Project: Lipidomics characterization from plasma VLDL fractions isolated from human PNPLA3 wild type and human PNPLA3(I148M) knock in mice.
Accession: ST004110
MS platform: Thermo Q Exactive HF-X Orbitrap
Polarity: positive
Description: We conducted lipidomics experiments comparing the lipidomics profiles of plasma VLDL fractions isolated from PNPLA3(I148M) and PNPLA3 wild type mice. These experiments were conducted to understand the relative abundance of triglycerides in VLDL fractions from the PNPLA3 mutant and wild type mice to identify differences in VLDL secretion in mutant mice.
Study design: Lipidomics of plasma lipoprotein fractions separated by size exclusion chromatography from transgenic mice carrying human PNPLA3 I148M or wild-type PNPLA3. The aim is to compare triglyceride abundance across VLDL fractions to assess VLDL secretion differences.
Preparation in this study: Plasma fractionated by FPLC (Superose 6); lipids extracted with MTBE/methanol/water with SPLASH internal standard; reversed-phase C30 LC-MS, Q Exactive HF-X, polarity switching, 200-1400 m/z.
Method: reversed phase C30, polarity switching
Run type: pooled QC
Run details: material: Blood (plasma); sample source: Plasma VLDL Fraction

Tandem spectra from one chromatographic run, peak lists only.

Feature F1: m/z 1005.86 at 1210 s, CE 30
74.03 ... 270,
88.47 ... 252,
114.49 ... 285,
155.68 ... 237,
160.42 ... 242,
226.74 ... 251,
240.39 ... 235,
301.48 ... 1000,
301.50 ... 430,
335.75 ... 258,
408.58 ... 254,
419.36 ... 242,
591.50 ... 291,
725.92 ... 270,
731.61 ... 334,
948.09 ... 337

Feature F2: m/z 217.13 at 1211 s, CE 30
53.67 ... 768,
61.42 ... 862,
65.47 ... 798,
65.47 ... 934,
68.17 ... 866,
71.03 ... 999,
74.06 ... 922,
74.07 ... 854,
74.17 ... 901,
80.71 ... 922,
82.66 ... 1000,
84.63 ... 887,
85.69 ... 990,
88.62 ... 894,
143.11 ... 784,
208.01 ... 885

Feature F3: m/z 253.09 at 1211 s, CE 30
52.49 ... 344,
53.03 ... 339,
59.08 ... 348,
62.88 ... 317,
62.98 ... 385,
63.00 ... 300,
68.17 ... 449,
68.22 ... 445,
68.24 ... 346,
71.12 ... 385,
85.86 ... 392,
94.45 ... 346,
106.32 ... 333,
131.15 ... 470,
136.09 ... 387,
194.41 ... 375,
212.72 ... 363,
224.84 ... 1000,
236.19 ... 329

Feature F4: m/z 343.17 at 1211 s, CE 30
54.20 ... 391,
60.22 ... 349,
60.66 ... 388,
62.80 ... 351,
65.35 ... 474,
69.32 ... 475,
70.99 ... 426,
77.17 ... 342,
80.53 ... 350,
90.42 ... 388,
91.70 ... 417,
113.44 ... 405,
149.29 ... 361,
225.67 ... 1000,
233.78 ... 357

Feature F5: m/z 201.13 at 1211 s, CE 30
55.45 ... 679,
55.73 ... 741,
57.84 ... 653,
58.00 ... 704,
60.30 ... 684,
62.66 ... 768,
62.87 ... 706,
65.39 ... 1000,
65.39 ... 778,
68.08 ... 889,
73.02 ... 785,
77.25 ... 814,
85.97 ... 791,
93.23 ... 827,
103.60 ... 782,
111.81 ... 854,
112.50 ... 915,
124.55 ... 751,
139.39 ... 843,
188.87 ... 772

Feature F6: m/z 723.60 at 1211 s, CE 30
51.53 ... 234,
55.25 ... 222,
55.94 ... 215,
57.19 ... 247,
62.86 ... 308,
62.99 ... 251,
63.01 ... 228,
63.67 ... 219,
68.10 ... 243,
68.14 ... 301,
68.20 ... 384,
71.15 ... 238,
71.22 ... 292,
77.27 ... 289,
81.53 ... 260,
81.74 ... 241,
141.83 ... 247,
158.20 ... 286,
175.01 ... 243,
204.88 ... 269,
224.23 ... 1000,
301.49 ... 308,
322.32 ... 260,
385.58 ... 251,
493.45 ... 290,
579.87 ... 253

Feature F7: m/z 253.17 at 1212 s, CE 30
52.30 ... 732,
59.26 ... 717,
61.72 ... 760,
62.93 ... 904,
64.71 ... 755,
68.18 ... 651,
68.24 ... 1000,
68.30 ... 710,
68.33 ... 755,
71.05 ... 671,
74.25 ... 723,
77.37 ... 865,
80.00 ... 732,
89.99 ... 693,
92.79 ... 697,
98.75 ... 710,
101.37 ... 883,
120.69 ... 742,
236.48 ... 814,
244.55 ... 764

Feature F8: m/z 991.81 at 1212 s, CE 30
74.10 ... 294,
77.34 ... 337,
80.79 ... 360,
86.70 ... 311,
96.75 ... 310,
97.01 ... 345,
99.06 ... 282,
100.39 ... 268,
102.38 ... 311,
104.64 ... 299,
104.84 ... 297,
113.14 ... 286,
181.93 ... 337,
194.84 ... 305,
208.98 ... 298,
224.82 ... 1000,
226.95 ... 483,
288.06 ... 306,
461.39 ... 354,
466.77 ... 358,
794.84 ... 371,
933.05 ... 393

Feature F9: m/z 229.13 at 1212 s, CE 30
52.65 ... 168,
53.21 ... 172,
54.52 ... 174,
62.85 ... 170,
65.40 ... 187,
65.47 ... 243,
65.49 ... 218,
65.50 ... 172,
68.26 ... 214,
74.06 ... 225,
77.38 ... 189,
80.83 ... 239,
86.09 ... 199,
88.48 ... 194,
103.20 ... 217,
103.58 ... 181,
106.04 ... 179,
114.42 ... 224,
115.26 ... 201,
221.81 ... 1000

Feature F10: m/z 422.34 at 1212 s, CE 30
50.10 ... 215,
51.56 ... 217,
58.07 ... 212,
66.08 ... 290,
68.84 ... 223,
68.87 ... 225,
74.67 ... 263,
76.83 ... 243,
81.85 ... 239,
85.28 ... 244,
93.99 ... 226,
145.45 ... 284,
183.94 ... 272,
192.13 ... 257,
221.80 ... 511,
221.81 ... 1000,
250.42 ... 246,
348.18 ... 253,
358.14 ... 242,
381.66 ... 269,
383.68 ... 274

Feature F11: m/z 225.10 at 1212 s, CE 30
52.16 ... 213,
52.26 ... 220,
52.42 ... 216,
56.10 ... 215,
58.33 ... 211,
63.10 ... 232,
65.49 ... 251,
68.26 ... 211,
68.74 ... 240,
71.11 ... 287,
71.17 ... 263,
102.09 ... 228,
113.34 ... 232,
132.56 ... 212,
134.17 ... 234,
216.36 ... 253,
221.35 ... 1000,
221.36 ... 552

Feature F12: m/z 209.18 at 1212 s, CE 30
52.19 ... 845,
53.84 ... 693,
61.01 ... 789,
61.01 ... 778,
61.07 ... 767,
63.39 ... 820,
68.60 ... 700,
68.76 ... 801,
74.06 ... 677,
77.91 ... 837,
82.92 ... 1000,
90.72 ... 756,
92.60 ... 770,
98.61 ... 832,
101.56 ... 748,
102.10 ... 700,
102.95 ... 697,
112.25 ... 805,
118.89 ... 801,
124.48 ... 720,
130.28 ... 759,
131.39 ... 672,
141.75 ... 704,
149.09 ... 825,
149.91 ... 754,
168.93 ... 699

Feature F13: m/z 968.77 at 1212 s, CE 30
68.33 ... 291,
77.44 ... 309,
77.52 ... 334,
86.28 ... 284,
86.93 ... 346,
93.24 ... 284,
113.77 ... 303,
140.04 ... 276,
173.03 ... 324,
215.25 ... 337,
222.74 ... 1000,
279.84 ... 349,
293.17 ... 299,
298.23 ... 280,
301.49 ... 460,
368.53 ... 345,
623.92 ... 339,
638.51 ... 318,
772.08 ... 312,
957.81 ... 281

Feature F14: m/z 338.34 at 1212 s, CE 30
52.34 ... 330,
59.90 ... 278,
62.93 ... 341,
62.95 ... 313,
62.99 ... 359,
63.01 ... 312,
63.87 ... 303,
65.47 ... 352,
65.51 ... 341,
68.20 ... 309,
68.26 ... 465,
70.99 ... 402,
71.14 ... 404,
71.64 ... 418,
73.52 ... 310,
80.82 ... 312,
96.67 ... 357,
110.16 ... 368,
115.26 ... 376,
194.94 ... 292,
266.32 ... 338,
301.50 ... 1000

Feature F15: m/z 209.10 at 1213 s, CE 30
54.97 ... 627,
59.71 ... 587,
67.87 ... 653,
68.17 ... 650,
68.19 ... 1000,
74.72 ... 610,
77.37 ... 672,
80.35 ... 563,
81.63 ... 656,
84.53 ... 668,
115.26 ... 609,
115.41 ... 642

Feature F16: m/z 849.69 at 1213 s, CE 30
63.29 ... 326,
63.35 ... 357,
63.40 ... 383,
65.91 ... 419,
66.05 ... 406,
68.52 ... 326,
75.42 ... 395,
78.05 ... 347,
88.71 ... 413,
94.82 ... 344,
99.04 ... 373,
102.10 ... 372,
102.92 ... 438,
122.68 ... 345,
137.28 ... 411,
151.59 ... 380,
186.71 ... 458,
206.96 ... 405,
255.72 ... 421,
266.39 ... 409,
301.48 ... 1000,
301.50 ... 668,
364.41 ... 390,
369.69 ... 408,
375.58 ... 433,
429.34 ... 405,
445.64 ... 481,
569.34 ... 457,
736.14 ... 469

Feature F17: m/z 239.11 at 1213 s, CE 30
63.02 ... 370,
65.52 ... 399,
65.72 ... 355,
68.16 ... 380,
68.25 ... 369,
70.94 ... 383,
71.14 ... 330,
77.47 ... 312,
80.61 ... 362,
111.10 ... 350,
111.54 ... 436,
117.59 ... 349,
126.04 ... 342,
161.90 ... 340,
224.76 ... 1000

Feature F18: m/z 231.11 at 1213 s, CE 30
52.91 ... 574,
59.30 ... 492,
60.89 ... 521,
62.92 ... 498,
68.19 ... 580,
68.19 ... 521,
74.08 ... 585,
89.89 ... 567,
92.70 ... 649,
97.09 ... 644,
102.09 ... 575,
102.16 ... 554,
104.02 ... 568,
108.65 ... 555,
117.27 ... 524,
126.09 ... 518,
128.83 ... 569,
148.32 ... 511,
149.83 ... 556,
213.40 ... 563,
224.92 ... 1000,
224.93 ... 753

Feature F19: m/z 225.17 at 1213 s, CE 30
58.21 ... 898,
65.47 ... 722,
65.48 ... 812,
68.15 ... 941,
68.16 ... 847,
80.59 ... 839,
84.59 ... 918,
87.08 ... 692,
102.27 ... 951,
112.38 ... 826,
120.26 ... 1000,
124.38 ... 775,
145.75 ... 838,
198.35 ... 974

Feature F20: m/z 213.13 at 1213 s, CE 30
50.41 ... 840,
54.07 ... 846,
55.82 ... 730,
56.78 ... 853,
59.83 ... 964,
63.76 ... 860,
66.07 ... 962,
68.99 ... 851,
98.22 ... 806,
111.49 ... 1000,
140.38 ... 829,
143.04 ... 961,
157.01 ... 980,
201.95 ... 975

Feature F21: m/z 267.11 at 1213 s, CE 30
51.23 ... 574,
58.26 ... 507,
62.88 ... 627,
63.01 ... 517,
65.39 ... 684,
65.40 ... 602,
65.45 ... 563,
67.60 ... 484,
68.11 ... 828,
70.44 ... 558,
70.68 ... 633,
72.57 ... 585,
74.04 ... 550,
82.07 ... 685,
92.40 ... 589,
96.06 ... 680,
99.72 ... 676,
102.19 ... 538,
120.10 ... 567,
210.04 ... 560,
225.60 ... 1000,
236.76 ... 592

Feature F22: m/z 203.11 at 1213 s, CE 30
53.97 ... 834,
54.65 ... 793,
54.99 ... 832,
59.28 ... 716,
65.40 ... 1000,
67.49 ... 794,
70.92 ... 967,
70.94 ... 931,
73.91 ... 850,
77.32 ... 836,
80.71 ... 809,
141.86 ... 814,
166.09 ... 824,
175.49 ... 905

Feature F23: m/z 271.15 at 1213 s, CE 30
58.15 ... 196,
59.62 ... 230,
62.82 ... 206,
90.88 ... 207,
100.20 ... 214,
167.56 ... 230,
222.90 ... 1000

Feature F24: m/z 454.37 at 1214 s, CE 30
55.65 ... 149,
55.78 ... 167,
66.06 ... 153,
74.77 ... 166,
84.28 ... 154,
89.23 ... 199,
91.07 ... 147,
97.74 ... 159,
114.21 ... 185,
182.47 ... 178,
187.77 ... 194,
221.53 ... 171,
221.54 ... 1000,
225.32 ... 159,
225.79 ... 193,
266.26 ... 152,
295.76 ... 184,
301.49 ... 387,
323.73 ... 173,
338.16 ... 165

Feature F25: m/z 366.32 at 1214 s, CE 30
56.98 ... 234,
60.99 ... 227,
62.88 ... 293,
63.03 ... 255,
65.47 ... 320,
65.56 ... 245,
68.20 ... 270,
68.26 ... 380,
71.13 ... 306,
74.15 ... 273,
91.07 ... 284,
92.91 ... 278,
93.78 ... 246,
102.10 ... 282,
114.47 ... 270,
126.26 ... 291,
128.74 ... 276,
133.83 ... 231,
138.75 ... 248,
144.57 ... 249,
156.21 ... 252,
159.09 ... 268,
166.00 ... 263,
167.88 ... 252,
177.16 ... 290,
207.64 ... 267,
220.17 ... 242,
301.49 ... 1000,
307.14 ... 242

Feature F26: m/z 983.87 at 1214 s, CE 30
68.14 ... 528,
73.82 ... 584,
73.95 ... 525,
84.61 ... 456,
95.41 ... 432,
102.88 ... 440,
104.49 ... 544,
119.05 ... 470,
123.81 ... 562,
134.48 ... 453,
134.58 ... 496,
140.68 ... 509,
142.62 ... 460,
168.65 ... 465,
225.63 ... 1000,
321.07 ... 569,
734.19 ... 511

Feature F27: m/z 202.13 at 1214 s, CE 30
51.00 ... 726,
62.76 ... 894,
64.44 ... 898,
67.67 ... 868,
73.74 ... 1000,
84.35 ... 827,
86.44 ... 822,
116.52 ... 841,
118.49 ... 891,
120.79 ... 729,
199.81 ... 851

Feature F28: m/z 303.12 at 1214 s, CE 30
53.35 ... 231,
55.62 ... 234,
57.21 ... 287,
59.57 ... 226,
60.98 ... 299,
63.38 ... 240,
63.54 ... 244,
63.55 ... 249,
65.89 ... 250,
68.73 ... 254,
81.38 ... 231,
85.35 ... 301,
108.47 ... 260,
129.55 ... 263,
223.26 ... 1000,
244.07 ... 290,
297.20 ... 246,
301.49 ... 322

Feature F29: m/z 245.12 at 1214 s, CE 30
54.05 ... 761,
55.78 ... 797,
58.27 ... 712,
60.54 ... 817,
62.84 ... 833,
65.53 ... 683,
68.14 ... 949,
68.25 ... 1000,
71.11 ... 833,
74.16 ... 766,
107.94 ... 745,
110.79 ... 686,
119.39 ... 737,
119.61 ... 747,
139.57 ... 808,
168.39 ... 763,
196.07 ... 858,
226.23 ... 878

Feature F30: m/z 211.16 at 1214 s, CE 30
55.38 ... 628,
62.88 ... 635,
62.88 ... 670,
64.82 ... 641,
65.39 ... 650,
66.35 ... 595,
67.41 ... 615,
68.15 ... 1000,
73.93 ... 702,
79.08 ... 795,
80.69 ... 753,
88.31 ... 666,
108.23 ... 605,
119.65 ... 706,
121.20 ... 604,
130.48 ... 647,
142.67 ... 654,
144.30 ... 698,
156.99 ... 673

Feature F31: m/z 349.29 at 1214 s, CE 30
52.79 ... 393,
58.62 ... 346,
60.25 ... 329,
62.75 ... 354,
62.79 ... 396,
65.33 ... 348,
65.34 ... 315,
67.76 ... 362,
68.03 ... 380,
72.05 ... 332,
77.36 ... 331,
87.20 ... 333,
88.56 ... 377,
88.57 ... 346,
98.55 ... 377,
102.10 ... 327,
122.18 ... 344,
145.99 ... 338,
149.82 ... 302,
225.16 ... 1000,
245.49 ... 321,
255.01 ... 343,
260.79 ... 375,
302.00 ... 435,
309.78 ... 335,
349.11 ... 390

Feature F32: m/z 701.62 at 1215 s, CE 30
53.17 ... 309,
54.04 ... 263,
57.66 ... 302,
60.98 ... 303,
62.90 ... 349,
62.90 ... 345,
62.94 ... 313,
65.53 ... 350,
67.62 ... 311,
68.15 ... 301,
68.23 ... 368,
71.04 ... 284,
92.87 ... 342,
98.86 ... 278,
113.43 ... 325,
169.98 ... 285,
216.37 ... 308,
301.48 ... 1000

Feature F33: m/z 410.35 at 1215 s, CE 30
55.51 ... 205,
65.54 ... 181,
65.57 ... 201,
68.26 ... 222,
68.89 ... 246,
71.11 ... 193,
76.29 ... 185,
80.91 ... 241,
110.26 ... 245,
136.97 ... 227,
189.54 ... 214,
193.42 ... 251,
204.16 ... 199,
222.09 ... 1000,
301.49 ... 298,
303.26 ... 202,
309.13 ... 222

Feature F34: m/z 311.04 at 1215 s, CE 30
50.04 ... 321,
55.06 ... 353,
58.02 ... 323,
58.17 ... 341,
58.59 ... 354,
58.79 ... 417,
61.07 ... 369,
65.97 ... 378,
66.12 ... 408,
68.85 ... 295,
74.76 ... 315,
103.16 ... 296,
165.96 ... 319,
167.75 ... 411,
213.83 ... 390,
223.13 ... 1000,
223.14 ... 533,
277.63 ... 350,
301.49 ... 395

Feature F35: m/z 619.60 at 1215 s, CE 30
50.74 ... 161,
51.92 ... 173,
62.85 ... 156,
63.07 ... 184,
68.25 ... 207,
71.88 ... 162,
72.95 ... 214,
86.08 ... 168,
182.69 ... 194,
210.41 ... 185,
221.95 ... 1000,
258.05 ... 209,
279.14 ... 175,
301.49 ... 204

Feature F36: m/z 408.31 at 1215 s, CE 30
50.04 ... 367,
56.69 ... 375,
59.60 ... 373,
59.73 ... 420,
60.01 ... 423,
61.98 ... 427,
65.36 ... 511,
65.39 ... 343,
65.39 ... 459,
65.41 ... 617,
65.43 ... 388,
69.06 ... 474,
70.95 ... 456,
75.45 ... 391,
76.53 ... 406,
77.19 ... 439,
79.88 ... 379,
102.09 ... 434,
107.43 ... 381,
108.57 ... 458,
185.29 ... 432,
224.28 ... 1000,
224.29 ... 611,
397.85 ... 447

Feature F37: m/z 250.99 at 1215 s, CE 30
51.23 ... 562,
52.94 ... 552,
54.66 ... 686,
60.95 ... 664,
60.96 ... 649,
68.72 ... 576,
68.73 ... 603,
68.76 ... 597,
85.32 ... 641,
95.21 ... 592,
127.99 ... 678,
148.49 ... 725,
170.78 ... 595,
202.83 ... 623,
224.27 ... 1000,
224.28 ... 788,
225.96 ... 596,
244.18 ... 626

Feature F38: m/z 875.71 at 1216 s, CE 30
61.46 ... 268,
62.66 ... 206,
62.72 ... 241,
70.77 ... 276,
128.22 ... 251,
129.32 ... 235,
153.93 ... 213,
161.19 ... 248,
166.34 ... 224,
211.45 ... 211,
220.62 ... 222,
239.80 ... 233,
280.42 ... 208,
301.49 ... 1000,
418.56 ... 271,
471.21 ... 261,
492.67 ... 270,
539.34 ... 243,
735.96 ... 272

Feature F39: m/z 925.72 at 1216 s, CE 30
65.24 ... 316,
77.00 ... 259,
80.50 ... 405,
81.11 ... 265,
94.54 ... 321,
96.44 ... 290,
102.02 ... 266,
127.68 ... 336,
188.08 ... 302,
292.99 ... 287,
301.49 ... 1000,
320.31 ... 281,
485.86 ... 302,
611.50 ... 376,
690.34 ... 301,
755.64 ... 352,
916.35 ... 298

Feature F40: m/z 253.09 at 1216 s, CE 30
62.84 ... 408,
62.89 ... 303,
65.38 ... 397,
65.38 ... 429,
68.17 ... 355,
77.98 ... 362,
84.79 ... 370,
92.43 ... 344,
182.41 ... 386,
185.34 ... 459,
225.16 ... 1000
